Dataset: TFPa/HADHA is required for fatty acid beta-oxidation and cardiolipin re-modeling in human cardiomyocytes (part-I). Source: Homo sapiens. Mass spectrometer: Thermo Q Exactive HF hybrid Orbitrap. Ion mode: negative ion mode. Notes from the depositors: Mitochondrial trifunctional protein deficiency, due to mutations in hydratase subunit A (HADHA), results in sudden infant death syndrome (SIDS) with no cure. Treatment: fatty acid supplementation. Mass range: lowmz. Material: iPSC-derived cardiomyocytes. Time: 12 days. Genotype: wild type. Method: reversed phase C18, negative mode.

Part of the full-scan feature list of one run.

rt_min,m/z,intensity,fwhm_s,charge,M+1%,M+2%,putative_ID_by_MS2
0.02,132.8667,1.3e6,3,-,-,-,
0.04,114.9351,2.9e6,6,-,-,-,
0.04,116.9333,1.4e6,5,1,4,-,
0.04,162.8382,1.1e6,3,-,-,-,
0.05,232.9752,2.4e6,10,-,-,-,
0.08,116.9273,4.1e6,3,-,-,-,
0.09,143.9146,2.0e6,7,-,-,-,
0.09,158.9382,1.3e6,5,-,-,-,
0.10,134.8935,2.1e6,4,-,-,-,
0.10,146.9649,1.3e6,3,-,-,-,
0.17,141.0160,3.6e6,2,-,-,-,
0.25,146.9649,1.8e6,8,-,-,-,
0.33,116.9273,1.5e6,5,-,-,-,
0.36,197.8073,2.4e7,2,1,2,47,
0.36,195.8104,1.9e7,2,-,-,-,
0.36,160.8411,9.1e6,2,-,-,-,
0.36,162.8382,8.0e6,2,1,6,24,
0.36,162.8415,4.0e6,1,-,-,-,
0.36,153.8676,3.3e6,3,-,-,-,
0.36,201.8015,2.5e6,2,-,-,-,
0.36,166.8348,2.2e6,2,-,-,-,
0.36,155.8646,2.1e6,3,-,-,-,
0.36,119.9458,1.5e6,2,-,-,-,
0.36,257.8192,1.2e6,2,-,-,-,
0.36,255.8222,1.2e6,2,-,-,-,
0.36,174.8387,1.1e6,2,-,-,-,
0.36,135.8936,1.0e6,2,-,-,-,
0.37,134.8935,1.0e7,2,-,-,-,
0.37,136.8905,3.3e6,3,-,-,-,
0.37,146.9649,2.7e6,7,-,-,-,
0.37,273.1279,1.9e6,3,-,-,-,
0.37,172.8416,1.2e6,2,-,-,-,
0.37,128.0342,1.0e6,3,-,-,-,
0.38,333.0915,7.0e6,2,1,20,5,
0.38,192.0482,3.8e6,2,1,11,-,
0.38,121.0283,2.2e6,2,1,7,-,
0.38,187.0063,2.1e6,2,-,-,-,
0.38,353.0491,1.5e6,3,1,19,-,
0.38,172.9905,1.1e6,2,-,-,-,
0.38,289.1016,1.1e6,2,-,-,-,
0.39,513.1550,6.1e6,2,1,27,-,
0.39,277.0736,3.0e6,2,1,8,-,
0.39,227.0541,1.6e6,2,-,-,-,
0.39,426.9679,1.1e6,2,-,-,-,
0.40,215.0322,5.2e7,3,-,-,-,
0.40,367.1051,2.8e7,2,-,-,-,
0.40,217.0293,1.7e7,3,-,-,-,
0.40,325.1842,7.6e6,2,1,18,5,
0.40,267.0735,7.1e6,2,1,11,-,
0.40,239.0770,5.3e6,2,1,11,-,
0.40,278.9813,4.2e6,2,-,-,-,
0.40,339.1998,3.4e6,1,1,18,-,
0.40,311.1688,3.2e6,1,1,18,5,
0.40,116.9273,2.2e6,2,-,-,-,
0.40,247.0403,1.8e6,2,-,-,-,
0.40,114.0548,1.7e6,2,-,-,-,
0.40,303.0502,1.6e6,2,1,11,33,
0.40,119.0337,1.3e6,2,-,-,-,
0.40,145.0608,2.6e7,2,-,-,-,
0.40,179.0553,1.3e7,2,1,6,-,
0.40,391.2887,8.7e6,2,1,24,3,
0.40,187.0968,5.0e6,2,1,10,-,
0.40,180.0658,4.8e6,2,1,15,-,
0.40,135.0301,3.7e6,2,-,-,-,
0.40,116.0704,2.8e6,1,-,-,-,
0.40,161.0446,1.9e6,2,-,-,-,
0.40,113.0232,1.7e6,2,-,-,-,
0.40,225.0613,1.5e6,3,1,7,-,
0.40,377.2730,1.4e6,2,1,20,-,
0.40,214.0481,1.3e6,2,-,-,-,
0.40,356.1157,1.3e6,2,-,-,-,
0.40,143.0338,1.1e6,2,-,-,-,
0.40,310.1144,1.1e6,1,-,-,-,
0.41,130.0862,2.1e7,3,1,7,-,
0.41,310.1508,3.4e6,2,1,14,-,
0.41,148.0427,1.1e6,3,-,-,-,
0.42,127.0001,2.0e7,4,1,3,-,
0.42,168.0657,1.9e7,3,1,8,-,
0.42,142.0191,9.1e6,3,-,-,-,
0.42,212.0896,6.7e6,2,-,-,-,
0.42,387.0263,4.7e6,3,-,-,-,
0.42,320.9970,2.7e6,2,1,11,8,
0.42,150.0550,2.5e6,3,1,4,-,
0.42,227.0646,1.6e6,2,-,-,-,
0.42,141.0096,1.5e6,3,-,-,-,
0.42,403.0002,1.5e6,2,-,-,-,
0.42,276.9918,1.2e6,2,-,-,-,
0.42,358.9951,1.1e6,1,-,-,-,
0.42,141.0226,1.0e6,3,-,-,-,
0.42,171.1018,1.7e6,2,1,6,-,
0.43,156.9899,1.2e7,3,1,5,8,
0.43,242.1760,5.0e6,3,1,14,-,C13H24NO3-
0.43,142.9741,1.3e6,4,-,-,-,
0.43,140.9856,1.1e6,3,-,-,-,
0.44,164.0708,3.7e6,4,1,8,-,
0.44,100.9324,2.5e6,2,-,-,-,
0.45,203.0821,1.1e6,4,1,7,-,
0.45,100.9325,1.7e6,3,-,-,-,
0.45,112.9844,1.6e6,4,-,-,-,
0.48,112.9844,1.5e6,3,-,-,-,
0.49,165.9782,2.5e7,2,1,7,9,
0.54,339.2653,1.4e7,2,1,22,2,
0.54,116.9273,1.8e6,2,-,-,-,
0.55,146.9649,1.7e6,6,-,-,-,
0.57,157.1224,2.8e6,2,1,10,-,
0.59,277.1808,1.6e6,3,1,19,-,
0.60,265.1479,1.2e6,2,1,15,-,
0.60,116.9273,3.6e6,4,-,-,-,
0.61,158.9745,2.6e6,10,-,-,-,
0.61,534.2279,1.1e6,5,1,34,-,
0.62,127.0001,1.2e6,11,-,-,-,
0.62,374.2447,2.1e8,3,1,23,3,
0.62,434.2659,1.6e8,3,1,25,4,
0.62,420.2505,6.4e7,3,1,25,4,
0.62,749.4981,7.0e6,3,1,54,17,
0.62,108.5663,1.8e6,3,-,-,-,
0.63,410.2217,2.8e7,3,1,22,28,
0.63,437.2404,1.1e7,3,1,26,3,
0.63,785.4750,2.9e6,3,1,50,39,
0.63,217.0025,1.1e6,159,-,-,-,
0.64,116.9273,3.4e6,4,-,-,-,
0.64,100.9323,1.9e6,6,-,-,-,
0.66,158.9745,2.8e6,2,-,-,-,
0.68,311.1688,3.2e6,3,1,20,5,
0.70,273.0922,2.4e6,2,1,18,-,
0.71,146.9649,1.4e6,4,-,-,-,
0.71,239.1585,2.8e6,2,-,-,-,
0.71,299.1799,1.4e6,2,-,-,-,
0.71,285.1642,1.4e6,2,-,-,-,
0.72,325.1842,6.6e6,1,1,19,-,
0.72,158.9745,1.8e6,4,-,-,-,
0.72,269.2123,1.7e6,3,1,17,-,
0.72,354.2651,1.6e6,1,1,21,-,
0.73,390.2400,4.6e6,1,1,22,-,
0.73,339.1999,1.1e6,2,-,-,-,
0.74,146.9649,1.5e6,2,-,-,-,
0.74,100.9324,1.2e6,5,-,-,-,
0.76,146.9649,1.5e6,3,-,-,-,
0.76,158.9745,1.5e6,3,-,-,-,
0.82,158.9745,1.6e6,5,-,-,-,
0.84,116.9273,1.6e6,4,-,-,-,
0.89,116.9273,1.4e6,5,-,-,-,
0.91,100.9324,1.2e6,5,-,-,-,
0.99,100.9324,1.2e6,3,-,-,-,
1.00,158.9745,2.0e6,10,-,-,-,
1.04,100.9324,1.3e6,5,-,-,-,
1.09,146.9649,1.7e6,18,-,-,-,
1.14,141.0160,3.5e6,2,-,-,-,
1.20,464.2782,1.4e7,4,1,24,5,
1.20,158.9745,2.5e6,37,1,5,-,
1.20,100.9324,1.7e6,11,-,-,-,
1.23,146.9649,1.3e6,7,-,-,-,
1.27,458.3490,1.1e6,4,1,27,-,
1.32,205.1593,3.6e6,4,1,15,-,
1.33,554.3466,2.7e6,4,1,27,5,
1.37,116.9273,1.1e6,7,-,-,-,
1.38,146.9649,1.4e6,8,-,-,-,
1.39,141.0160,3.5e6,3,-,-,-,
1.43,281.2486,2.1e6,4,1,21,3,
1.44,227.2013,3.7e6,4,1,16,-,
1.49,141.0160,3.4e6,2,-,-,-,
1.52,146.9649,1.5e6,13,-,-,-,
1.55,100.9324,1.5e6,6,-,-,-,
1.56,436.2835,1.3e6,4,1,24,6,C21H43NO6P-
1.61,100.9324,1.5e6,4,-,-,-,
1.64,253.2172,1.3e6,5,1,15,-,
1.66,568.3623,1.1e7,3,1,31,6,
1.66,554.3466,2.6e6,3,1,28,6,
1.72,303.2330,1.8e7,4,1,22,2,
1.75,146.9649,1.6e6,10,-,-,-,
1.77,141.0160,3.5e6,2,-,-,-,
1.80,329.1911,6.5e6,4,1,26,4,
1.80,116.9273,1.2e6,4,-,-,-,
1.80,241.2171,1.2e6,4,1,13,-,
1.84,279.2329,2.1e7,4,1,20,2,
1.84,158.9745,3.6e6,26,-,-,-,
1.84,100.9324,2.6e6,5,-,-,-,
1.84,116.9273,1.2e6,3,-,-,-,
1.87,146.9649,1.4e6,7,-,-,-,
1.87,116.9275,1.1e6,3,-,-,-,
1.91,437.2910,4.0e6,4,1,27,4,
1.91,423.2756,1.7e6,4,1,20,4,
1.91,329.2487,1.2e6,4,1,26,-,
1.96,100.9324,1.9e6,8,-,-,-,
1.99,100.9324,1.8e6,2,-,-,-,
2.00,146.9649,1.4e6,5,-,-,-,
2.01,141.0161,3.3e6,3,-,-,-,
2.01,100.9324,1.7e6,2,-,-,-,
2.05,582.3782,2.0e6,3,1,32,6,LPC 18:0; C26H54NO7P [M+CH3COO]-
2.09,480.3098,1.3e6,3,1,25,5,
2.10,146.9649,1.5e6,7,-,-,-,
2.10,116.9273,1.1e6,8,-,-,-,
2.11,305.2487,2.1e6,4,1,21,-,
2.19,146.9649,1.3e6,7,-,-,-,
2.21,258.2515,6.1e7,4,1,17,2,
2.22,514.4924,1.3e6,3,1,27,-,
2.24,255.2328,4.1e8,3,1,17,1,
2.24,511.4732,4.0e6,3,1,35,7,
2.24,301.2384,3.8e6,3,1,18,-,C17H33O4-
2.24,337.2362,3.8e6,3,1,18,-,
2.24,116.9273,1.5e6,12,-,-,-,
2.24,323.2202,1.4e6,3,1,26,-,
2.25,100.9323,3.1e6,6,-,-,-,
2.25,305.2486,2.0e6,3,1,28,-,
2.29,146.9649,1.3e6,2,-,-,-,
2.29,405.2225,1.0e6,4,1,35,4,
2.33,146.9649,1.5e6,5,-,-,-,
2.37,389.2911,1.4e6,4,1,26,-,
2.38,464.3146,1.8e6,4,1,29,3,C23H47NO6P-
2.41,116.9273,3.1e6,2,-,-,-,
2.43,331.2644,7.5e6,3,1,24,3,
2.43,367.2440,4.5e6,4,1,20,34,
2.43,316.2412,1.4e6,3,1,19,25,
2.44,281.2485,6.4e7,3,1,19,2,
2.44,100.9324,4.6e6,5,-,-,-,
2.44,340.2857,2.4e6,4,1,24,-,
2.44,158.9745,6.6e6,7,1,4,3,
2.44,115.9195,1.1e6,3,-,-,-,
2.47,339.2329,6.6e6,4,1,25,4,
2.47,100.9324,2.9e6,4,-,-,-,
2.56,415.3068,2.3e6,3,1,25,-,
2.67,307.2643,2.4e6,4,1,22,3,
2.67,146.9649,1.4e6,18,-,-,-,
2.67,116.9273,1.1e6,10,-,-,-,
2.69,415.3067,1.2e6,4,1,26,-,
2.72,269.2487,2.3e6,3,1,19,-,
2.76,157.1224,1.0e6,4,1,11,-,
2.76,242.1760,1.5e6,3,1,15,-,C13H24NO3-
2.78,146.9649,1.2e6,4,-,-,-,
2.82,403.3065,8.8e6,3,1,25,4,
2.82,389.2911,3.0e6,3,1,22,-,
2.86,146.9649,1.4e6,6,-,-,-,
2.91,242.1759,1.8e6,3,1,14,-,C13H24NO3-
2.91,157.1224,1.2e6,3,1,16,-,
2.92,115.9195,1.1e6,7,-,-,-,
2.93,367.2440,3.5e6,4,1,20,35,
2.94,403.3064,1.2e8,3,1,25,4,
2.94,389.2909,4.0e7,3,1,23,-,
2.94,379.2620,1.4e7,3,1,23,32,
2.94,269.2486,1.7e6,3,1,19,-,
2.94,100.8263,1.4e6,3,-,-,-,
2.99,373.2960,1.8e6,3,1,26,-,
3.01,333.2800,1.7e6,3,1,28,-,
3.08,100.9323,5.7e6,3,-,-,-,
3.09,457.3172,3.9e7,3,1,27,5,
3.09,158.9745,1.0e7,6,-,-,-,
3.09,443.3017,3.8e6,3,1,28,-,
3.09,116.9273,2.8e6,5,-,-,-,
3.09,399.3115,1.2e6,2,-,-,-,
3.09,449.3126,1.2e6,6,1,31,-,
3.09,159.9746,1.1e6,7,-,-,-,
3.09,331.2674,1.1e6,4,1,19,-,
3.10,681.5683,1.6e6,3,1,52,-,
3.11,283.2641,7.2e8,3,1,20,2,
3.11,367.2440,1.5e7,3,1,18,30,
3.11,365.2672,9.6e6,3,1,18,-,
3.11,567.5360,7.3e6,2,1,36,9,
3.11,615.5394,5.9e6,2,1,40,14,
3.11,351.2516,2.8e6,3,1,25,-,C19H36NaO4-
3.11,394.2630,2.7e6,4,1,22,-,
3.11,115.9195,1.7e6,6,-,-,-,
3.11,281.9568,1.5e6,2,-,-,-,
3.11,468.3154,1.3e6,2,1,40,-,
3.11,447.2705,1.2e6,3,1,32,-,
3.11,433.2725,1.5e7,3,1,25,34,
3.11,329.2697,5.7e6,3,1,27,-,C19H37O4-
3.11,589.5182,3.5e6,2,1,38,-,C36H70NaO4-
3.11,139.0059,1.0e6,4,-,-,-,
3.19,146.9649,1.4e6,11,-,-,-,
3.20,309.2800,4.3e6,3,1,22,2,
3.22,417.3223,2.8e6,3,1,24,-,
3.27,100.9324,3.0e6,5,-,-,-,
3.29,313.0786,1.5e6,2,-,-,-,
3.32,335.2956,1.2e6,3,1,33,-,
3.33,943.3759,3.2e7,2,1,59,17,
3.33,391.2886,2.3e7,3,1,24,2,
3.33,377.2728,1.8e7,2,1,22,3,
3.33,929.3605,1.2e7,2,1,57,16,
3.33,255.2329,6.9e6,4,1,16,-,
3.33,141.0158,4.8e6,23,-,-,-,
3.33,463.3284,3.7e6,3,1,28,7,
3.33,127.0001,1.9e6,4,-,-,-,
3.33,104.8203,1.2e6,2,-,-,-,
3.33,433.3355,1.2e6,4,1,27,-,
3.34,505.3754,4.3e6,4,1,33,8,
3.34,329.1911,1.9e6,3,1,29,-,
3.34,449.3125,1.7e6,4,1,34,-,
3.35,491.3596,2.5e6,4,1,30,9,
3.35,946.3499,2.1e6,4,1,53,16,
3.35,919.3318,1.7e6,4,1,62,43,
3.38,100.9323,3.4e6,3,-,-,-,
3.39,297.2799,1.4e6,3,1,24,-,
3.44,367.2441,1.5e6,18,-,-,-,
3.50,146.9649,1.4e6,8,-,-,-,
3.50,100.9324,3.7e6,7,-,-,-,
3.53,116.9273,1.0e6,9,-,-,-,
3.55,158.9745,5.9e6,14,-,-,-,
3.55,100.9324,3.6e6,4,-,-,-,
3.55,817.5040,2.2e6,3,1,52,18,PG 40:8; C46H75O10P [M-H]-
3.58,100.9324,3.3e6,3,-,-,-,
3.58,743.4876,1.7e6,4,1,41,10,PG 34:3; C40H73O10P [M-H]-
3.60,793.5039,1.3e7,3,1,50,13,
3.62,158.9745,5.6e6,5,1,4,-,
3.62,100.9323,3.7e6,3,-,-,-,
3.63,819.5194,1.4e6,2,1,50,13,PG 40:7; C46H77O10P [M-H]-
3.64,851.5068,1.1e6,4,1,45,-,
3.65,769.5036,3.9e7,3,1,48,13,PG 36:4; C42H75O10P [M-H]-
3.65,491.3596,2.5e6,6,1,32,7,
3.65,869.4291,1.1e6,2,1,50,-,
3.65,165.0399,2.7e6,2,-,-,-,
3.65,134.8935,1.8e6,3,-,-,-,
3.65,313.0785,1.2e6,2,1,26,14,
3.67,311.2956,8.9e6,3,1,22,3,
3.69,158.9745,5.6e6,36,-,-,-,
3.71,337.3114,1.4e6,3,1,27,-,
3.74,959.3531,1.3e6,2,1,58,14,
3.75,795.5196,4.6e6,4,1,52,14,PG 38:5; C44H77O10P [M-H]-
3.78,819.5197,1.7e6,5,-,-,-,PG 40:7; C46H77O10P [M-H]-
3.79,100.9324,3.5e6,3,-,-,-,
3.79,1151.7071,2.8e6,3,1,67,25,
3.80,769.5038,1.8e6,3,1,49,14,PG 36:4; C42H75O10P [M-H]-
3.86,745.5040,9.4e6,3,1,46,12,PG 34:2; C40H75O10P [M-H]-
3.86,100.9324,3.5e6,4,-,-,-,
3.86,821.5352,3.8e6,3,1,49,14,PG 40:6; C46H79O10P [M-H]-
3.86,134.8935,1.5e6,2,-,-,-,
3.87,795.5196,1.3e7,3,1,47,13,
3.92,771.5192,5.2e7,3,1,46,12,
3.93,871.4448,1.6e6,3,1,59,21,
3.95,100.9323,3.2e6,4,-,-,-,
3.96,325.3111,1.2e6,3,1,22,-,
3.98,857.5198,3.5e7,3,1,49,14,
4.03,833.5200,5.6e6,3,1,46,12,PI 34:2; C43H79O13P [M-H]-
4.04,821.5351,1.6e6,4,1,52,-,PG 40:6; C46H79O10P [M-H]-
4.05,883.5356,3.6e7,4,1,51,15,
4.05,797.5350,5.6e6,4,1,50,13,PG 38:4; C44H79O10P [M-H]-
4.05,449.3126,2.2e6,15,1,28,7,
4.07,239.0594,2.7e6,3,-,-,-,
4.07,165.0400,1.5e6,3,-,-,-,
4.11,859.5355,5.7e6,3,1,50,14,PI 36:3; C45H81O13P [M-H]-
4.11,100.9323,3.6e6,16,-,-,-,
4.14,759.5669,1.8e6,3,1,47,12,C39H77N2O6P [M+CH3COO]-
4.16,409.3113,5.3e6,3,1,29,5,
4.18,747.5195,1.4e7,3,1,44,10,PG 34:1; C40H77O10P [M-H]-
4.18,505.3754,5.9e6,5,1,38,-,
4.18,823.5510,5.6e6,3,1,50,15,PG 40:5; C46H81O10P [M-H]-
4.18,515.3955,4.8e6,3,1,29,7,
4.18,927.3815,4.6e6,3,1,59,17,
4.18,329.1911,3.9e6,3,1,29,-,
4.18,463.3284,3.5e6,5,1,32,7,
4.18,555.1709,3.2e6,3,1,35,8,
4.18,913.3656,1.5e6,3,1,59,18,
4.18,745.5040,1.4e6,3,1,55,-,PG 34:2; C40H75O10P [M-H]-
4.18,903.3368,1.1e6,3,1,56,47,
4.19,146.9649,2.1e6,3,-,-,-,
4.19,127.0001,1.0e6,5,-,-,-,
4.21,886.5549,1.4e6,4,-,-,-,
4.24,773.5350,3.0e7,3,1,49,13,C42H79O10P [M-H]-
4.24,873.4604,1.0e6,2,1,50,-,
4.25,869.5562,1.4e6,4,1,55,12,C47H82O12P-
4.28,339.3268,3.4e6,3,1,23,2,
4.28,812.5463,2.0e6,3,1,43,12,PC 34:4; C42H76NO8P [M+CH3COO]-
4.30,158.9745,4.7e6,9,-,-,-,
4.31,365.3424,2.2e6,3,1,25,-,
4.31,859.5358,1.6e6,4,1,46,13,PI 36:3; C45H81O13P [M-H]-
4.34,809.5198,4.8e6,3,1,48,12,PI 32:0; C41H79O13P [M-H]-
4.34,799.5510,1.7e6,4,1,45,14,PG 38:3; C44H81O10P [M-H]-
4.34,788.5460,1.5e6,4,1,50,16,
4.38,911.5671,1.2e6,4,1,50,12,PI 40:5; C49H85O13P [M-H]-
4.38,834.5305,1.1e6,4,-,-,-,
4.40,835.5356,1.2e7,4,1,47,14,
4.40,100.9323,2.2e6,6,-,-,-,
4.41,492.3622,1.4e6,30,-,-,-,
4.44,885.5511,6.7e7,5,1,52,16,
4.44,985.4768,1.1e6,5,1,59,26,
4.46,721.5038,1.2e6,4,1,36,14,PG 32:0; C38H75O10P [M-H]-
4.47,100.9323,2.0e6,7,-,-,-,
4.48,864.5774,1.1e6,4,1,53,13,
4.50,810.5305,6.2e6,5,1,49,-,
4.50,760.5145,1.6e6,10,1,46,-,PS 34:1; C40H76NO10P [M-H]-
4.50,911.5671,1.4e6,3,1,50,15,PI 40:5; C49H85O13P [M-H]-
4.53,861.5512,6.8e6,4,1,52,15,PI 36:2; C45H83O13P [M-H]-
4.53,747.5195,5.6e6,4,1,45,12,PG 34:1; C40H77O10P [M-H]-
4.53,239.0594,2.1e6,3,-,-,-,
4.54,836.5458,4.8e6,4,1,55,16,PS 40:5; C46H80NO10P [M-H]-
4.55,840.5772,3.5e6,4,1,50,15,
4.55,826.5626,1.3e6,4,1,49,18,
4.57,786.5303,1.1e7,4,1,44,13,PS 36:2; C42H78NO10P [M-H]-
4.57,762.5092,1.7e6,3,1,37,12,
4.57,871.5719,1.6e6,3,1,54,13,C47H84O12P-
4.59,134.8935,1.1e6,5,-,-,-,
4.61,761.5825,4.9e7,4,1,45,11,
4.61,747.5672,1.1e7,4,1,44,11,
4.61,773.5348,9.4e6,3,1,48,-,PG 36:2; C42H79O10P [M-H]-
4.61,814.5616,1.6e6,4,1,54,15,PC 34:3; C42H78NO8P [M+CH3COO]-
4.61,353.3425,1.3e6,3,1,24,-,
4.61,687.5421,1.2e6,4,1,46,12,
4.65,775.5504,5.6e6,3,1,46,-,PG 36:1; C42H81O10P [M-H]-
4.66,100.9323,1.7e6,4,-,-,-,
4.70,134.8935,1.7e6,4,-,-,-,
4.70,158.9745,5.2e6,4,-,-,-,
